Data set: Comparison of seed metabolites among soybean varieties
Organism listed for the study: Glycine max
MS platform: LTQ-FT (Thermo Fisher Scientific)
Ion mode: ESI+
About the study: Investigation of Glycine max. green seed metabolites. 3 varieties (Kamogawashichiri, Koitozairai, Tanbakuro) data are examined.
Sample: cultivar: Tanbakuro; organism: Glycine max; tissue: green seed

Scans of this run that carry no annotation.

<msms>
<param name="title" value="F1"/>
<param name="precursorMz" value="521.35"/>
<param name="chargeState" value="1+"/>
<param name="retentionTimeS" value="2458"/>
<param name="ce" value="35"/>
<mz>184.17 185.23 502.43 503.45</mz>
<ab>100.0 4.6 44.7 12.9</ab>
</msms>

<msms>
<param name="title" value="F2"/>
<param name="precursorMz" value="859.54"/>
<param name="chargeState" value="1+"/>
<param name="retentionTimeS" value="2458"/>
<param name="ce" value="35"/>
<mz>597.56 598.73 599.54 600.60</mz>
<ab>27.7 30.9 100.0 5.8</ab>
</msms>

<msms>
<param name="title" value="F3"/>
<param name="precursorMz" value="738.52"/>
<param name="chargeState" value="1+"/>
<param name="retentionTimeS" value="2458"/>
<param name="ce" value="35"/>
<mz>304.40 306.49 335.35 337.37 597.49 598.61</mz>
<ab>11.5 10.9 4.2 5.5 100.0 23.0</ab>
</msms>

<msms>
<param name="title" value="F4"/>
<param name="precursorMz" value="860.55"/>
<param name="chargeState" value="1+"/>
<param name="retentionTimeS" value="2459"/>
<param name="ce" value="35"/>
<mz>599.44 600.49</mz>
<ab>100.0 21.8</ab>
</msms>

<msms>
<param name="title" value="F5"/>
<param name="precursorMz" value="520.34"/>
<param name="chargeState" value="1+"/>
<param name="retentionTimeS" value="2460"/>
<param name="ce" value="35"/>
<mz>184.13 185.24 502.38 503.55</mz>
<ab>100.0 4.0 52.0 10.6</ab>
</msms>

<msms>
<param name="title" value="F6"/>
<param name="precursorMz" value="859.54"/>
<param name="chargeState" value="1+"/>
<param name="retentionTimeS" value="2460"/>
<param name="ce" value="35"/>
<mz>337.35 597.50 598.70 599.56</mz>
<ab>3.2 23.5 28.2 100.0</ab>
</msms>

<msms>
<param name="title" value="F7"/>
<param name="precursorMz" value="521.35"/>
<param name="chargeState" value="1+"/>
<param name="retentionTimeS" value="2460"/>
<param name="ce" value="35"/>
<mz>184.15 185.16 502.42 503.39</mz>
<ab>100.0 4.3 49.2 12.6</ab>
</msms>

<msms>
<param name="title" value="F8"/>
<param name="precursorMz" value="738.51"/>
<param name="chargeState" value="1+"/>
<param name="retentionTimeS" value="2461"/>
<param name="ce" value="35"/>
<mz>304.41 306.36 335.37 337.30 597.49 598.52</mz>
<ab>13.8 11.2 4.9 4.3 100.0 27.7</ab>
</msms>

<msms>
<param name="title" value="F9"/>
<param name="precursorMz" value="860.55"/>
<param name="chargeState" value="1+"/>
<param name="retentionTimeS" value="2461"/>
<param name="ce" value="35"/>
<mz>598.72 599.51 600.51</mz>
<ab>14.9 100.0 28.7</ab>
</msms>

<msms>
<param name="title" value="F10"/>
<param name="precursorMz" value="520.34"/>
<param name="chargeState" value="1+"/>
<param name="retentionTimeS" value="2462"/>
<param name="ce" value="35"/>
<mz>184.13 502.37 503.47</mz>
<ab>100.0 44.0 11.6</ab>
</msms>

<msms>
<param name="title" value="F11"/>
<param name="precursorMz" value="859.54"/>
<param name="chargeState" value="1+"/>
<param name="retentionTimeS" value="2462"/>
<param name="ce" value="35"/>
<mz>597.49 598.71 599.54 600.51</mz>
<ab>33.0 32.0 100.0 3.8</ab>
</msms>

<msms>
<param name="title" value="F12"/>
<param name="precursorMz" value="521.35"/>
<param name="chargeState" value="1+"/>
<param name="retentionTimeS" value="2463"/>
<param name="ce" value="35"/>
<mz>184.09 185.14 502.45 503.43</mz>
<ab>100.0 5.7 49.4 12.8</ab>
</msms>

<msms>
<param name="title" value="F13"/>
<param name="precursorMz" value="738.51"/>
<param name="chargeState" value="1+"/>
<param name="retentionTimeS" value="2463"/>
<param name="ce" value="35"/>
<mz>304.49 306.50 335.46 337.34 597.48 598.47</mz>
<ab>12.9 11.8 3.1 5.6 100.0 29.9</ab>
</msms>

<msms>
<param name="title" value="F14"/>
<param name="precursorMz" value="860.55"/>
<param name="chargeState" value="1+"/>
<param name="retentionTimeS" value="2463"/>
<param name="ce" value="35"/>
<mz>597.97 599.45 600.54</mz>
<ab>4.0 100.0 22.8</ab>
</msms>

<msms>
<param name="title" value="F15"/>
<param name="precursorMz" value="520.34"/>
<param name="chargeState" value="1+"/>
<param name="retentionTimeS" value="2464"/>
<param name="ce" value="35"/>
<mz>184.11 185.12 502.39 503.35</mz>
<ab>100.0 3.4 40.9 12.5</ab>
</msms>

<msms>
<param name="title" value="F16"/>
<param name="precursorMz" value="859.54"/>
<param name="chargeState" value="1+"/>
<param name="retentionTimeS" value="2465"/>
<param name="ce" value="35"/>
<mz>337.27 597.55 598.70 599.58 600.63</mz>
<ab>3.5 31.2 31.4 100.0 3.7</ab>
</msms>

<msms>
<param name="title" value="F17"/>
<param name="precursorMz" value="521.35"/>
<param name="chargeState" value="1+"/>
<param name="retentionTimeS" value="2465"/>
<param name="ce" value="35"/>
<mz>184.11 185.12 502.44 503.44</mz>
<ab>100.0 6.0 51.7 13.1</ab>
</msms>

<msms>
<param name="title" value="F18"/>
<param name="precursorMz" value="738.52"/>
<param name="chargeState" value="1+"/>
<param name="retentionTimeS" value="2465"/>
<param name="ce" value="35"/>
<mz>304.34 306.37 335.41 337.46 597.50 598.51</mz>
<ab>15.1 12.7 4.5 4.9 100.0 26.6</ab>
</msms>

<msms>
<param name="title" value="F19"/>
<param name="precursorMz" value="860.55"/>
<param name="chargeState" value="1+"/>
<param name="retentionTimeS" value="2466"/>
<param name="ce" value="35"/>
<mz>599.43 600.58</mz>
<ab>100.0 21.7</ab>
</msms>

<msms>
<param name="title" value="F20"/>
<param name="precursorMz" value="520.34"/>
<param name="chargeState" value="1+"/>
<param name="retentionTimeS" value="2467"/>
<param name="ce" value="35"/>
<mz>184.16 185.22 502.40 503.38</mz>
<ab>100.0 5.1 51.3 10.1</ab>
</msms>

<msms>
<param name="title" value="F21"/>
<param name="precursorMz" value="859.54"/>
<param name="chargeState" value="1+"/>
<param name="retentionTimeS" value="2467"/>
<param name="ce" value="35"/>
<mz>597.54 598.60 599.53 600.65</mz>
<ab>29.7 23.1 100.0 3.5</ab>
</msms>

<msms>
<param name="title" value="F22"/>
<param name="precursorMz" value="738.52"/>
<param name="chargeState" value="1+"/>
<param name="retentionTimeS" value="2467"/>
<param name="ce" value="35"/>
<mz>304.45 306.44 335.48 337.32 597.48 598.61</mz>
<ab>15.3 14.9 4.2 4.8 100.0 31.8</ab>
</msms>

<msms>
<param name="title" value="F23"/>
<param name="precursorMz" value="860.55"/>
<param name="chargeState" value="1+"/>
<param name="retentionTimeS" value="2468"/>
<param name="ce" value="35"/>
<mz>597.64 598.74 599.53 600.54</mz>
<ab>3.3 13.0 100.0 23.5</ab>
</msms>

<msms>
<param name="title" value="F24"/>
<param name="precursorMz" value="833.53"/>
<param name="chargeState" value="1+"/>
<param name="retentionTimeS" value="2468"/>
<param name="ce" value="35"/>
<mz>317.31 496.45 497.56 573.48</mz>
<ab>8.1 11.2 4.0 100.0</ab>
</msms>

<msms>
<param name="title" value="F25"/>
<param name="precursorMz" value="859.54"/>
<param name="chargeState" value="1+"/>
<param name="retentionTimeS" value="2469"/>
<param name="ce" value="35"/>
<mz>597.54 598.73 599.52 600.59</mz>
<ab>37.6 32.2 100.0 5.2</ab>
</msms>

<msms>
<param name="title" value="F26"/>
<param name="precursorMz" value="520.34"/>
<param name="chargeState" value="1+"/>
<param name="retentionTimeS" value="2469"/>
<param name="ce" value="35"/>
<mz>184.09 185.24 502.42 503.51</mz>
<ab>100.0 4.3 44.2 8.9</ab>
</msms>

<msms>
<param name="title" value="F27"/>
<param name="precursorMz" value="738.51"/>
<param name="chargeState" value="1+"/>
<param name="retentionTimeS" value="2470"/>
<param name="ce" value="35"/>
<mz>304.36 306.36 335.32 337.39 597.48 598.47</mz>
<ab>14.6 10.4 3.5 4.9 100.0 24.1</ab>
</msms>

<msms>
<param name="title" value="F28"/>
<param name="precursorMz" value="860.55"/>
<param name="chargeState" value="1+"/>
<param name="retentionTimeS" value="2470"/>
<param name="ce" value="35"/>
<mz>598.66 599.56 600.49</mz>
<ab>12.5 100.0 26.7</ab>
</msms>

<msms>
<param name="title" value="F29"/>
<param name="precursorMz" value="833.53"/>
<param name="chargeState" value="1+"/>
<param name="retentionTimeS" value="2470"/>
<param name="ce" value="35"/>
<mz>317.41 496.47 573.49</mz>
<ab>8.8 6.5 100.0</ab>
</msms>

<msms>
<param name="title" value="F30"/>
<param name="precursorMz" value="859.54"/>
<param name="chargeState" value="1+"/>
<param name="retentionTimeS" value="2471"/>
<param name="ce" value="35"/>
<mz>597.53 598.59 599.54 600.61</mz>
<ab>31.4 25.9 100.0 3.2</ab>
</msms>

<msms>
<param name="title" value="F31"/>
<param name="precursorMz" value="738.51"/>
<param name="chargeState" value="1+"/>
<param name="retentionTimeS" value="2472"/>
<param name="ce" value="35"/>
<mz>304.48 306.38 337.50 597.45 598.58</mz>
<ab>15.4 12.4 5.2 100.0 26.8</ab>
</msms>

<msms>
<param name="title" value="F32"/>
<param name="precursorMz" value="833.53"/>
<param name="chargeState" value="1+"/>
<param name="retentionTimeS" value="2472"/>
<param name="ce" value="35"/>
<mz>317.39 496.56 573.47</mz>
<ab>10.3 5.6 100.0</ab>
</msms>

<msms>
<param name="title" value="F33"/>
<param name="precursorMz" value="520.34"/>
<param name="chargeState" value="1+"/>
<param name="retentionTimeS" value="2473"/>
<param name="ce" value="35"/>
<mz>184.15 185.23 502.41 503.42</mz>
<ab>100.0 3.9 49.4 11.2</ab>
</msms>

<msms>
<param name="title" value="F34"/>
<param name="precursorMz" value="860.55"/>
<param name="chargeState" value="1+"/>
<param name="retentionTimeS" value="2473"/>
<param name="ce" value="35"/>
<mz>599.46 600.61</mz>
<ab>100.0 27.7</ab>
</msms>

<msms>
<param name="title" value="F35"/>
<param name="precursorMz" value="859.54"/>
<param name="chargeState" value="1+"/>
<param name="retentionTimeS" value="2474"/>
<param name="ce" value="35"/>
<mz>597.52 598.50 599.51 600.56</mz>
<ab>31.8 26.0 100.0 4.4</ab>
</msms>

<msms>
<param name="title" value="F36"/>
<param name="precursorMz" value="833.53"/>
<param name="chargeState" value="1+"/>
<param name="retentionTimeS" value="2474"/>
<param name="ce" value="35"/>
<mz>317.43 573.42</mz>
<ab>11.0 100.0</ab>
</msms>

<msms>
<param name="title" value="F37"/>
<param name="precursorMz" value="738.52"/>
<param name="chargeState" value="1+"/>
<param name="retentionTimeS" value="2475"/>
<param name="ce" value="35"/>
<mz>304.44 306.46 335.34 337.36 595.50 597.47 598.52 719.93</mz>
<ab>15.0 14.0 5.7 6.9 3.7 100.0 28.2 3.8</ab>
</msms>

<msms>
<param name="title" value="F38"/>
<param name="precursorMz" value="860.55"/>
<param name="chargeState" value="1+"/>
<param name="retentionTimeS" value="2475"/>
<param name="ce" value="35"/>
<mz>598.66 599.52 600.60</mz>
<ab>14.3 100.0 25.1</ab>
</msms>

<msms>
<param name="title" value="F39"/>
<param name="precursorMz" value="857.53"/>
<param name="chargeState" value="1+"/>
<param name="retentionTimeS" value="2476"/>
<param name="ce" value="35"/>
<mz>597.53 598.65</mz>
<ab>100.0 7.5</ab>
</msms>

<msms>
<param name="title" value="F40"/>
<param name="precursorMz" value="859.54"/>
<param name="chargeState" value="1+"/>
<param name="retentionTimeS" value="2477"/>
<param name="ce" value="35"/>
<mz>597.56 598.64 599.58</mz>
<ab>34.7 29.6 100.0</ab>
</msms>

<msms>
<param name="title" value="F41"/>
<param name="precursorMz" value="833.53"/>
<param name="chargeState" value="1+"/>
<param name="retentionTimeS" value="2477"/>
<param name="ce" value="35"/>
<mz>313.40 317.29 573.44</mz>
<ab>3.1 5.8 100.0</ab>
</msms>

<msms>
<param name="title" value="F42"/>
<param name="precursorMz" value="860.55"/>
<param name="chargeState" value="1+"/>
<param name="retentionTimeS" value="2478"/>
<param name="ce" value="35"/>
<mz>598.68 599.51 600.51</mz>
<ab>15.4 100.0 24.4</ab>
</msms>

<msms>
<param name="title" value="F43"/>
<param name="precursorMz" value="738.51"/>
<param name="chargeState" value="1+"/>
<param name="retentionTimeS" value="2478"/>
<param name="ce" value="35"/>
<mz>304.36 306.50 335.43 337.46 595.52 597.45 598.58</mz>
<ab>16.2 14.1 4.3 6.5 3.1 100.0 24.1</ab>
</msms>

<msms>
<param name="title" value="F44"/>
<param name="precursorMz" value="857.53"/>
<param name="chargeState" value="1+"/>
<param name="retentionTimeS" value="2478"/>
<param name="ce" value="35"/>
<mz>597.55 598.69</mz>
<ab>100.0 7.7</ab>
</msms>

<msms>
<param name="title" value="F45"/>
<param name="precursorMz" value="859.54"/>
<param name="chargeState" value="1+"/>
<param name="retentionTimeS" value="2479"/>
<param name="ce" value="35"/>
<mz>579.40 597.52 598.66 599.55 600.66</mz>
<ab>3.0 42.3 37.6 100.0 3.8</ab>
</msms>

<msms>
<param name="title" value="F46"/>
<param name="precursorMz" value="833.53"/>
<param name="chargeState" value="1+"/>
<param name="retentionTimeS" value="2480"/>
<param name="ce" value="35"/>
<mz>317.42 573.44</mz>
<ab>8.5 100.0</ab>
</msms>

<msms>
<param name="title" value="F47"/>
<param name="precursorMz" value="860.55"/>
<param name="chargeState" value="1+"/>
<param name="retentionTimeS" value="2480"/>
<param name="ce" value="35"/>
<mz>597.79 598.78 599.55 600.48</mz>
<ab>6.1 21.3 100.0 30.0</ab>
</msms>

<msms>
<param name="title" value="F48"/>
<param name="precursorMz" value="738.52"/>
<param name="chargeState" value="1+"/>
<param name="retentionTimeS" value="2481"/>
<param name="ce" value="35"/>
<mz>304.41 306.38 335.29 337.46 595.54 597.51 598.48 720.32</mz>
<ab>17.1 16.5 7.5 7.2 3.9 100.0 28.0 3.4</ab>
</msms>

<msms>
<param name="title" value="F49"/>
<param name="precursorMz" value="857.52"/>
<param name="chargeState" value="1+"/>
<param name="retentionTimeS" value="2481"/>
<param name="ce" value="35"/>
<mz>317.34 597.50 598.54</mz>
<ab>5.3 100.0 6.5</ab>
</msms>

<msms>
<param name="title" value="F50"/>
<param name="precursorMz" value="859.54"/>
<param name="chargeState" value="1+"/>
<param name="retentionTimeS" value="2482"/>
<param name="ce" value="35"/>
<mz>317.35 337.26 597.58 598.66 599.55</mz>
<ab>3.5 3.1 43.0 36.5 100.0</ab>
</msms>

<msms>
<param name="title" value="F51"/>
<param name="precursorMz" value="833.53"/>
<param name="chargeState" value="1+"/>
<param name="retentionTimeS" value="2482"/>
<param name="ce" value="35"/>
<mz>317.29 573.47</mz>
<ab>9.9 100.0</ab>
</msms>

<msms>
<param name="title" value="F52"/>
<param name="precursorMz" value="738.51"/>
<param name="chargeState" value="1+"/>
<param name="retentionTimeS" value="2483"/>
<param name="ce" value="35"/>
<mz>304.47 306.44 335.38 337.38 595.48 597.49 598.52 719.97</mz>
<ab>15.9 17.7 6.8 7.4 4.2 100.0 29.8 3.4</ab>
</msms>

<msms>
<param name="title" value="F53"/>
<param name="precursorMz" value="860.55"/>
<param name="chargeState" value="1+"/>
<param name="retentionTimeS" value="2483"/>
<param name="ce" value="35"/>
<mz>597.75 598.74 599.55 600.49</mz>
<ab>5.2 20.7 100.0 27.0</ab>
</msms>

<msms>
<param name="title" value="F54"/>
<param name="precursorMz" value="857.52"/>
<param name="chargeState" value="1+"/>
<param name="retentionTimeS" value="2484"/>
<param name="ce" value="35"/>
<mz>317.28 597.51 598.62</mz>
<ab>3.9 100.0 4.7</ab>
</msms>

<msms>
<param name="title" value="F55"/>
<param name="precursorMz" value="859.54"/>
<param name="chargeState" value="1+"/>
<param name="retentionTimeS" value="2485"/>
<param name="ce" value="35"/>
<mz>597.51 598.64 599.53 600.60</mz>
<ab>43.0 40.5 100.0 3.4</ab>
</msms>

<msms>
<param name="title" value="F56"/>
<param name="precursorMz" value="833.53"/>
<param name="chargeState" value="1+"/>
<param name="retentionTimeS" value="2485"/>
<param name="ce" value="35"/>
<mz>317.23 573.44</mz>
<ab>10.5 100.0</ab>
</msms>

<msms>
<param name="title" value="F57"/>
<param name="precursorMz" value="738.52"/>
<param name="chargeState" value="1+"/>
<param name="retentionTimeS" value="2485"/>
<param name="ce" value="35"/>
<mz>304.33 306.39 335.39 337.51 595.52 596.76 597.51 598.53 720.16</mz>
<ab>17.5 17.3 5.7 5.2 5.2 9.5 100.0 32.7 3.7</ab>
</msms>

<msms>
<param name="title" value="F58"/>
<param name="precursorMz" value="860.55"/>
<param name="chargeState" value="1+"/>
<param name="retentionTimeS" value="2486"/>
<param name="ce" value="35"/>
<mz>597.66 598.72 599.58 600.59</mz>
<ab>4.0 22.7 100.0 29.5</ab>
</msms>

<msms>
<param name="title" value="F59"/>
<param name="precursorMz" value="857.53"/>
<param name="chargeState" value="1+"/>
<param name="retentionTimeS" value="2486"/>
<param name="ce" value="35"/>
<mz>597.50 598.66</mz>
<ab>100.0 4.9</ab>
</msms>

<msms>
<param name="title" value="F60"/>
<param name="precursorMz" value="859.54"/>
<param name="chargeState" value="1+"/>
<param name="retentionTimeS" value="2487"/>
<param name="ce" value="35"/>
<mz>597.52 598.57 599.54 600.65</mz>
<ab>39.9 27.7 100.0 3.8</ab>
</msms>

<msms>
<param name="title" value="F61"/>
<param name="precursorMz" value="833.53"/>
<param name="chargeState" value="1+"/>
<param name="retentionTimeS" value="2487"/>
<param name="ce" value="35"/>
<mz>317.41 573.46</mz>
<ab>8.5 100.0</ab>
</msms>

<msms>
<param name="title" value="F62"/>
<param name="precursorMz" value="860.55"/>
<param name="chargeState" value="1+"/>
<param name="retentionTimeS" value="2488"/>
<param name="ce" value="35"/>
<mz>597.50 598.68 599.52 600.53</mz>
<ab>3.4 23.1 100.0 29.7</ab>
</msms>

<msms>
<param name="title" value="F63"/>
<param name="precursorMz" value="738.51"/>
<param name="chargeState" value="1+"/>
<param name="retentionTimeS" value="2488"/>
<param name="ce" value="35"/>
<mz>304.38 306.48 335.34 337.42 595.47 597.46 598.51</mz>
<ab>18.9 14.9 7.0 6.9 6.2 100.0 32.3</ab>
</msms>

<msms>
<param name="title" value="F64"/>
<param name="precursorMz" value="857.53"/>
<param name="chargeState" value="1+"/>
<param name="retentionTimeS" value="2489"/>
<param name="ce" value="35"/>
<mz>597.51 598.57</mz>
<ab>100.0 5.7</ab>
</msms>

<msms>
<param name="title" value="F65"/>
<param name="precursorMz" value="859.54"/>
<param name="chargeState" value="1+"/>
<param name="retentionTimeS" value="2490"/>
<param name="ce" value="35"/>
<mz>597.55 598.67 599.58 600.61</mz>
<ab>38.5 38.3 100.0 4.0</ab>
</msms>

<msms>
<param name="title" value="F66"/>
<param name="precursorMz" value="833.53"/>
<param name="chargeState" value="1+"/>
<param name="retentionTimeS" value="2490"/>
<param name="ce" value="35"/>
<mz>317.35 573.47</mz>
<ab>7.3 100.0</ab>
</msms>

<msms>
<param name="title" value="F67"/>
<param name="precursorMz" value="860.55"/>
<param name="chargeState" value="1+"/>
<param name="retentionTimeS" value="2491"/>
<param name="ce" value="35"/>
<mz>597.52 598.76 599.56 600.53</mz>
<ab>4.5 23.7 100.0 29.1</ab>
</msms>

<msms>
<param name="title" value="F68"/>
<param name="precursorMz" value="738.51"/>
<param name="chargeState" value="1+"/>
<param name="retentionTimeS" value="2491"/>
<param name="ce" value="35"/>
<mz>304.36 306.39 335.33 337.36 595.50 597.44 598.45</mz>
<ab>15.9 15.1 6.3 5.6 7.9 100.0 25.7</ab>
</msms>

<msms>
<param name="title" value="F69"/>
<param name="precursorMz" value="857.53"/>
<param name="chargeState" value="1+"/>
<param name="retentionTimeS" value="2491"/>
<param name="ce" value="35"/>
<mz>317.32 597.52 598.61</mz>
<ab>4.8 100.0 7.1</ab>
</msms>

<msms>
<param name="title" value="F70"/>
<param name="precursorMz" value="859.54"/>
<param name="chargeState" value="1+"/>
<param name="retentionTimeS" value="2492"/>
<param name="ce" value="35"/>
<mz>317.34 597.57 598.65 599.57 600.54</mz>
<ab>3.4 39.0 42.0 100.0 3.8</ab>
</msms>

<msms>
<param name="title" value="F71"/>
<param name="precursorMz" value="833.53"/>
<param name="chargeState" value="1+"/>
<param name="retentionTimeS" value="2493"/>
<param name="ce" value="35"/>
<mz>317.35 573.49</mz>
<ab>7.8 100.0</ab>
</msms>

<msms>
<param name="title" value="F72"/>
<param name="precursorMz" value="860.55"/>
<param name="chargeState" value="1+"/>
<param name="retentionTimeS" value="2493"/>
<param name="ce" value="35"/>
<mz>597.84 598.72 599.53 600.52</mz>
<ab>6.0 16.9 100.0 27.6</ab>
</msms>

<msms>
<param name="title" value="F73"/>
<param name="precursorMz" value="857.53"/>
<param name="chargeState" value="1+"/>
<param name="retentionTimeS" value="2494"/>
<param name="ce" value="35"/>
<mz>317.37 597.51 598.58</mz>
<ab>4.5 100.0 5.8</ab>
</msms>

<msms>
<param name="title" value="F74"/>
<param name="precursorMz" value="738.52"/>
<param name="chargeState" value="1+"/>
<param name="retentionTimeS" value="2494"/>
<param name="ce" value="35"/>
<mz>304.39 306.42 335.39 337.39 595.47 596.78 597.50 598.55</mz>
<ab>19.7 17.0 5.4 4.7 8.7 10.1 100.0 27.9</ab>
</msms>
